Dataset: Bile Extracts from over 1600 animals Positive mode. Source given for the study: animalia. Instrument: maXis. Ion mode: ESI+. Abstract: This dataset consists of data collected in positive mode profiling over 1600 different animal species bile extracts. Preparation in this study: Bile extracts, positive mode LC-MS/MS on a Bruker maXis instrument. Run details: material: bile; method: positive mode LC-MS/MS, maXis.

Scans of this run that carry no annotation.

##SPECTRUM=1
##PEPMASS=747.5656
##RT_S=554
#m/z (Th), Abundance
747.575, 100
200.951, 13
745.522, 13
745.560, 10
336.932, 8
393.262, 8
744.546, 7
465.318, 7
409.298, 6
633.492, 6
613.491, 6
689.524, 5
688.518, 5
331.226, 5
393.294, 5
745.443, 5
744.595, 5
349.240, 5
549.378, 5
319.225, 4
409.276, 4
409.247, 4
226.950, 4
216.919, 4
270.972, 4
424.274, 4
363.233, 4
333.235, 3
349.194, 3
225.113, 3
325.218, 3
744.491, 3
360.250, 3
687.500, 3
395.256, 3
365.231, 3

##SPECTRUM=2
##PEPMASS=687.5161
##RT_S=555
#m/z (Th), Abundance
687.515, 100
351.244, 5
333.237, 5
349.234, 4
685.443, 3
685.520, 3
405.264, 2
407.266, 2
209.110, 2
685.402, 2
533.377, 1
350.231, 1
631.489, 1
619.485, 1
395.276, 1
632.478, 1
393.258, 1
235.127, 1
339.271, 1
334.246, 1
377.260, 1
617.470, 1
226.945, 1
684.478, 1
347.210, 1
406.329, 1
209.089, 1
391.258, 1
363.256, 1
195.094, 1
684.444, 1
307.145, 1
263.126, 1
341.202, 1

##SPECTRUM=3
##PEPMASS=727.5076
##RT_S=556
#m/z (Th), Abundance
659.518, 100
660.524, 57
657.509, 23
661.522, 16
658.518, 12
226.951, 11
685.423, 9
660.425, 9
659.383, 8
656.490, 7
216.929, 6
349.233, 6
237.143, 6
437.267, 6
252.859, 5
377.263, 5
235.136, 5
686.438, 5
723.558, 5
377.236, 4
200.957, 4
135.000, 4
658.392, 4
148.932, 4
724.560, 4
250.878, 4
724.470, 4
167.055, 4
165.135, 3
646.509, 3
685.321, 3
687.491, 3
270.978, 3
388.855, 3
375.249, 3
342.917, 3

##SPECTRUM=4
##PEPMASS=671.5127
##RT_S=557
#m/z (Th), Abundance
671.518, 100
669.504, 82
377.261, 52
377.230, 34
391.285, 23
317.205, 21
378.250, 17
391.253, 16
331.186, 15
264.122, 15
333.241, 12
377.183, 12
226.954, 12
323.197, 11
392.292, 11
200.948, 11
209.082, 10
293.137, 9
323.172, 8
446.228, 8
263.154, 8
330.196, 8
669.385, 8
195.094, 8
249.143, 8
326.192, 8
389.255, 8
135.005, 8
216.920, 8
324.177, 8
349.236, 7
559.375, 7
668.489, 7
333.192, 7
375.251, 7
387.194, 7

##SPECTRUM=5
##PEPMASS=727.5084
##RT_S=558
#m/z (Th), Abundance
659.518, 100
660.522, 63
657.503, 53
658.497, 26
659.445, 18
661.512, 17
158.963, 16
657.449, 15
685.419, 14
388.843, 11
226.956, 11
658.451, 10
235.132, 10
216.921, 9
275.128, 9
200.940, 9
377.261, 9
349.239, 8
724.544, 8
320.867, 8
350.240, 8
437.256, 7
515.331, 7
657.401, 7
725.549, 7
349.214, 7
227.952, 7
317.213, 7
350.209, 7
319.221, 6
686.458, 6
725.512, 6
343.144, 6
656.486, 6
319.201, 6
184.887, 6

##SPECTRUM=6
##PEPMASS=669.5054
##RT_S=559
#m/z (Th), Abundance
377.264, 100
669.501, 79
200.955, 27
226.947, 25
378.269, 22
391.280, 14
379.283, 12
558.391, 11
666.541, 10
378.230, 10
349.238, 9
158.961, 8
375.246, 8
667.505, 7
629.377, 7
558.344, 7
195.098, 7
263.162, 6
325.199, 6
291.151, 5
666.497, 5
333.209, 5
446.260, 5
200.905, 5
336.920, 5
559.357, 4
331.215, 4
317.203, 4
389.257, 4
260.936, 4
107.952, 4
361.268, 4
219.141, 4
392.257, 4
392.285, 4
667.454, 4

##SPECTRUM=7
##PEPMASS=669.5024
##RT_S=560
#m/z (Th), Abundance
377.263, 100
669.505, 47
378.274, 22
391.266, 18
558.369, 16
200.952, 14
558.345, 13
226.950, 12
195.095, 9
349.238, 9
375.246, 6
379.257, 6
331.212, 6
379.283, 6
667.528, 5
392.269, 5
630.374, 5
325.214, 5
376.247, 4
375.157, 4
633.520, 4
190.925, 4
216.924, 4
521.409, 4
350.240, 4
294.920, 4
446.245, 4
629.375, 3
179.028, 3
340.284, 3
343.210, 3
377.167, 3
218.906, 3
559.375, 3
237.145, 3

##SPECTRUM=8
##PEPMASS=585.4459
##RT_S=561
#m/z (Th), Abundance
331.223, 100
585.442, 44
322.240, 32
226.951, 25
323.246, 15
333.240, 15
332.228, 13
333.220, 12
200.949, 11
216.918, 9
331.161, 9
176.065, 8
252.868, 8
113.098, 7
334.254, 6
326.879, 6
280.987, 6
324.898, 5
178.897, 5
278.217, 5
244.983, 5
304.221, 5
135.008, 5

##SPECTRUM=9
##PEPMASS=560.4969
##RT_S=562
#m/z (Th), Abundance
560.496, 100
305.200, 6
333.229, 6
226.952, 6
158.958, 4
332.223, 4
333.202, 4
334.241, 3
255.118, 3
200.957, 3
334.169, 3
322.233, 3
287.000, 3
217.052, 3
218.923, 3
331.218, 2
121.022, 2
321.207, 2
218.897, 2
140.919, 2
217.923, 2
230.042, 2
334.215, 2

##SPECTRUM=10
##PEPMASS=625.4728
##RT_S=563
#m/z (Th), Abundance
560.496, 100
622.032, 51
625.474, 30
561.495, 22
623.035, 17
340.352, 15
311.292, 15
621.960, 14
216.921, 12
261.141, 12
218.917, 10
540.005, 10
455.988, 10
226.950, 9
200.945, 8
477.996, 7
342.209, 7
622.989, 7
312.292, 6
158.966, 6
415.978, 5
415.930, 5
341.218, 5
331.205, 5
289.949, 4
331.231, 4
343.193, 4
558.012, 4
333.215, 4
285.808, 4
623.392, 4
331.953, 4
275.155, 4
331.173, 3
311.937, 3
285.937, 3

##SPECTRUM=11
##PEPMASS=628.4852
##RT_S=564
#m/z (Th), Abundance
560.495, 100
561.504, 39
375.250, 16
626.494, 9
625.482, 9
226.952, 9
349.235, 9
562.476, 7
562.506, 7
200.954, 7
345.200, 5
319.210, 5
561.361, 5
331.219, 5
560.362, 4
628.479, 4
209.114, 3
562.444, 3
625.414, 3

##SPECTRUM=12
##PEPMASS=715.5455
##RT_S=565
#m/z (Th), Abundance
715.541, 100
377.264, 10
645.485, 9
533.370, 7
363.244, 6
377.235, 6
573.416, 6
647.514, 6
226.948, 5
433.281, 5
658.504, 5
615.457, 5
713.531, 5
657.505, 4
659.523, 4
379.276, 4
349.232, 4
200.951, 4
620.487, 4
263.163, 4
712.513, 4
310.921, 3
590.462, 3
373.238, 3
645.407, 3
336.222, 3
534.367, 3
226.885, 3
646.490, 3
339.300, 3
647.371, 3
134.999, 3
648.499, 3
435.318, 3
350.237, 3
364.232, 2

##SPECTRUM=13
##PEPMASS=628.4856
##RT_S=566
#m/z (Th), Abundance
560.501, 100
375.248, 30
561.491, 29
319.219, 19
625.477, 19
626.472, 18
349.205, 12
347.201, 12
560.416, 11
625.627, 10
341.351, 10
158.955, 10
226.945, 9
261.150, 9
314.204, 9
345.207, 9
209.114, 7
275.170, 7
317.206, 7
383.322, 7
184.883, 6
331.220, 6
340.333, 6
371.156, 6
107.074, 6
331.182, 6
200.950, 6
311.308, 6
318.217, 6
559.890, 6
109.097, 5
333.188, 5
95.086, 5

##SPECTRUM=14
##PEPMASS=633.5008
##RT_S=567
#m/z (Th), Abundance
633.502, 100
349.230, 37
631.479, 28
226.948, 24
158.961, 12
350.237, 10
209.116, 7
377.250, 6
319.223, 5
321.235, 5
249.142, 4
151.108, 4
630.470, 3
331.219, 3
349.169, 3
277.210, 3
351.241, 3
375.207, 3
223.127, 3
319.173, 3
617.501, 2
159.962, 2
378.256, 2
235.074, 2
347.215, 2
375.249, 2
249.114, 2
562.480, 2
341.295, 2
277.144, 2
352.252, 2
377.292, 2
517.397, 2
265.151, 2
235.162, 2
135.109, 2

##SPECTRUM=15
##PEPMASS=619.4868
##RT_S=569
#m/z (Th), Abundance
363.248, 100
209.112, 75
619.483, 38
364.247, 22
616.488, 17
263.157, 16
617.500, 13
210.116, 8
477.982, 8
540.004, 7
393.967, 5
333.239, 5
334.233, 4
363.161, 4
558.014, 4
365.248, 4
560.497, 4
351.959, 4
475.975, 4
290.928, 3

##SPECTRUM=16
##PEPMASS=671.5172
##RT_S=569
#m/z (Th), Abundance
391.277, 100
209.111, 85
671.518, 39
392.276, 20
291.195, 19
378.288, 15
210.117, 9
331.217, 9
377.261, 8
391.203, 7
379.301, 7
669.511, 6
349.234, 6
237.145, 5
393.276, 5
226.949, 4
303.230, 4
332.218, 4
333.222, 4
331.190, 3
119.087, 3
270.985, 3
669.372, 3
669.437, 3

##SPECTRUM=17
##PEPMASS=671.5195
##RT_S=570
#m/z (Th), Abundance
391.278, 100
209.112, 92
671.521, 84
392.282, 39
291.192, 20
391.226, 20
378.282, 19
377.261, 15
669.505, 13
379.278, 12
200.952, 10
349.235, 10
237.139, 9
331.220, 9
210.117, 8
325.211, 8
669.426, 7
303.223, 7
195.142, 6
334.239, 6
249.151, 6
364.258, 6
329.239, 5
134.998, 5
376.268, 5
332.233, 5
389.230, 5
668.497, 5
251.119, 5
263.173, 5
216.921, 5
393.279, 5
615.522, 5
210.078, 5
361.201, 4
218.914, 4

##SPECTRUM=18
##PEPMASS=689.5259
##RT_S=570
#m/z (Th), Abundance
689.530, 100
687.549, 18
687.516, 17
349.233, 14
377.252, 9
226.950, 8
686.547, 8
686.475, 6
407.275, 6
686.514, 6
209.112, 4
631.491, 4
405.246, 4
350.234, 4
333.227, 4
619.494, 4
263.154, 4
158.957, 4
507.352, 3
216.921, 3
686.433, 3
226.921, 3
341.301, 3
659.511, 3
309.163, 3
620.492, 3
405.293, 2
235.112, 2
293.188, 2
334.202, 2
347.208, 2
379.287, 2
433.273, 2
535.393, 2
277.166, 2
339.183, 2

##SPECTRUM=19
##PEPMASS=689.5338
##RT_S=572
#m/z (Th), Abundance
687.541, 100
349.232, 35
216.915, 22
226.955, 21
686.541, 17
686.460, 16
686.427, 15
209.123, 12
379.276, 11
236.132, 10
223.092, 10
341.311, 10
405.249, 9
221.115, 9
309.171, 8
507.364, 8
320.180, 8
333.245, 8
193.120, 8
307.234, 8
349.162, 8
405.222, 7
619.485, 7
200.937, 7
407.260, 7
561.518, 7
508.353, 7
181.078, 7
405.306, 7
377.255, 6
334.240, 6
685.538, 6
158.974, 6
560.506, 6
687.378, 6
250.150, 6

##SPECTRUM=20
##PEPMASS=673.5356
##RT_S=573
#m/z (Th), Abundance
673.534, 100
391.280, 93
671.517, 47
209.111, 34
392.275, 23
327.224, 20
200.954, 20
323.193, 20
331.228, 12
377.242, 10
237.144, 6
291.195, 6
336.926, 6
210.104, 5
325.205, 5
333.239, 5
378.270, 4
393.258, 4
671.344, 4
277.215, 4
324.200, 4
604.522, 4
219.127, 4
379.261, 4
226.955, 4
378.237, 4
392.226, 4
361.222, 3
379.302, 3
671.640, 3
391.177, 3

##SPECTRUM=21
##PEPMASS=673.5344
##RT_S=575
#m/z (Th), Abundance
673.538, 100
391.276, 95
671.522, 63
327.220, 31
209.112, 30
392.285, 28
323.190, 20
200.950, 19
331.220, 17
377.259, 17
325.213, 10
378.267, 9
349.231, 6
336.921, 6
333.238, 5
379.272, 5
332.204, 5
389.260, 5
324.203, 5
373.277, 5
604.527, 5
671.391, 5
237.113, 4
381.303, 4
328.212, 4
326.214, 4
221.113, 3
324.155, 3

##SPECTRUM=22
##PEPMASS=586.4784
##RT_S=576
#m/z (Th), Abundance
322.235, 100
323.239, 23
331.221, 19
586.472, 5
304.231, 4

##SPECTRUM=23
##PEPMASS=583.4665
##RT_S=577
#m/z (Th), Abundance
322.235, 100
323.235, 16
331.220, 13
135.003, 6
301.209, 5
304.218, 4
226.950, 4
529.361, 3

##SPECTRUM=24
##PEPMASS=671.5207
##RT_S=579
#m/z (Th), Abundance
671.517, 100
377.266, 86
391.283, 28
349.232, 23
378.284, 20
323.192, 12
327.221, 11
226.946, 9
209.109, 8
669.519, 8
378.205, 7
200.951, 7
216.916, 6
379.269, 6
158.958, 6
333.214, 6
328.222, 6
389.274, 5
317.219, 4
351.260, 4
324.186, 4
668.490, 4
235.118, 4
327.157, 4
601.489, 4
350.237, 4
284.902, 4
377.148, 4
195.089, 4
135.083, 3
270.980, 3
348.180, 3
119.081, 3
291.157, 3
151.117, 3
389.218, 3

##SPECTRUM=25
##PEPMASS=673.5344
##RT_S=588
#m/z (Th), Abundance
391.277, 100
291.188, 39
673.533, 32
392.283, 21
200.950, 11
671.526, 9
209.111, 6
393.282, 4
379.293, 4
292.197, 4

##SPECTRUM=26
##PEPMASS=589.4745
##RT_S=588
#m/z (Th), Abundance
589.475, 100
333.236, 91
331.220, 44
587.458, 33
219.059, 13
332.227, 13
334.244, 10
226.950, 8
333.156, 7
335.247, 7
320.858, 4
135.114, 4
158.959, 4
217.942, 3
322.235, 3
203.124, 3
334.175, 3

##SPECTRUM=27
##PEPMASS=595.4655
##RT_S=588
#m/z (Th), Abundance
315.226, 100
316.226, 19
303.226, 14
200.950, 10
226.955, 7
158.958, 6
315.156, 6
317.235, 4
190.916, 3
336.923, 3

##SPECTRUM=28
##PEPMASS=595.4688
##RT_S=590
#m/z (Th), Abundance
315.226, 100
316.225, 14
303.225, 14
293.254, 5
226.949, 5
158.965, 3
200.948, 3

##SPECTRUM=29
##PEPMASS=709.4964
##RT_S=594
#m/z (Th), Abundance
641.513, 100
642.511, 49
643.520, 13
551.325, 9
607.394, 8
325.201, 5
495.268, 5
200.949, 4
552.319, 4
608.375, 4
496.279, 4
495.231, 3

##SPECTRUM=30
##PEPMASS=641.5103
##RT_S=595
#m/z (Th), Abundance
641.512, 100
319.224, 15
347.220, 10
311.290, 9
639.504, 8
639.472, 7
333.233, 7
347.253, 6
325.187, 6
283.257, 6
317.206, 5
221.108, 5
329.201, 5
321.232, 5
361.260, 5
577.470, 5
360.256, 4

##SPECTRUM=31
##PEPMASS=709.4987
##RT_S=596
#m/z (Th), Abundance
641.511, 100
642.512, 39
643.522, 11
641.352, 5
325.211, 4
551.326, 4

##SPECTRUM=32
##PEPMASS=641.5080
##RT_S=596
#m/z (Th), Abundance
641.514, 100
319.218, 21
226.950, 16
333.224, 14
361.246, 11
200.949, 10
639.469, 9
639.382, 8
320.205, 7
283.262, 7
311.309, 6
336.931, 6
299.108, 5
347.257, 5
360.248, 5
362.274, 5

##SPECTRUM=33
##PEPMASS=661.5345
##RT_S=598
#m/z (Th), Abundance
661.536, 100
377.259, 46
659.520, 45
223.137, 17
378.264, 15
270.979, 14
495.276, 13
405.295, 9
321.238, 8
659.636, 8
252.868, 8
349.210, 8
659.370, 7
375.237, 6
658.522, 6
120.982, 6
121.086, 6
190.105, 6
205.147, 6
253.146, 6

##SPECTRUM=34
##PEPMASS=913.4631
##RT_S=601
#m/z (Th), Abundance
226.950, 100
158.964, 40
911.762, 15
910.756, 12
910.705, 8
848.645, 7
911.691, 6
641.505, 5
158.926, 5
270.978, 5
294.938, 4
159.965, 4
351.103, 4
642.519, 4
216.916, 4
227.957, 3

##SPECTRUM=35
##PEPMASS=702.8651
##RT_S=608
#m/z (Th), Abundance
226.951, 100
158.966, 25
362.923, 10
227.952, 6
699.563, 6
700.510, 4
700.557, 4
378.307, 3
335.218, 3
159.963, 3

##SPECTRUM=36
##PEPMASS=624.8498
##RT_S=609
#m/z (Th), Abundance
622.021, 100
216.920, 35
226.949, 30
623.022, 26
158.962, 24
540.012, 24
200.956, 17
478.003, 12
311.289, 10
476.008, 10
456.006, 10
340.318, 8
477.963, 8
352.907, 8
415.975, 8
541.014, 7
217.922, 6
218.926, 6
413.907, 6
340.351, 6
558.021, 6
557.017, 5
321.144, 5
329.205, 5
134.988, 5
309.948, 5
340.384, 5

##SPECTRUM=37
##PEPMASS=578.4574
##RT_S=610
#m/z (Th), Abundance
210.108, 100
211.107, 21
210.076, 17
175.946, 7
158.972, 6
336.916, 5
135.017, 5
251.003, 5
173.132, 5
306.917, 5

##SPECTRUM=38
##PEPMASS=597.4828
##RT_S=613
#m/z (Th), Abundance
315.225, 100
317.243, 33
316.232, 24
303.223, 10
226.949, 8
318.239, 6
200.951, 6
597.483, 4
158.962, 4
137.126, 4

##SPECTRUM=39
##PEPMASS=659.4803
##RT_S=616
#m/z (Th), Abundance
591.492, 100
592.500, 39
593.505, 15
301.213, 5
591.362, 4

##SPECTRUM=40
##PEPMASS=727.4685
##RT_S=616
#m/z (Th), Abundance
591.490, 100
685.430, 45
592.483, 41
134.994, 14
593.484, 13
686.425, 12
686.377, 11
432.333, 10
158.965, 9
687.469, 8
685.281, 7
406.326, 6
592.380, 6
591.322, 5
727.459, 5
447.316, 5
592.323, 4
135.106, 4
664.571, 4
724.541, 4
591.169, 4
725.595, 4
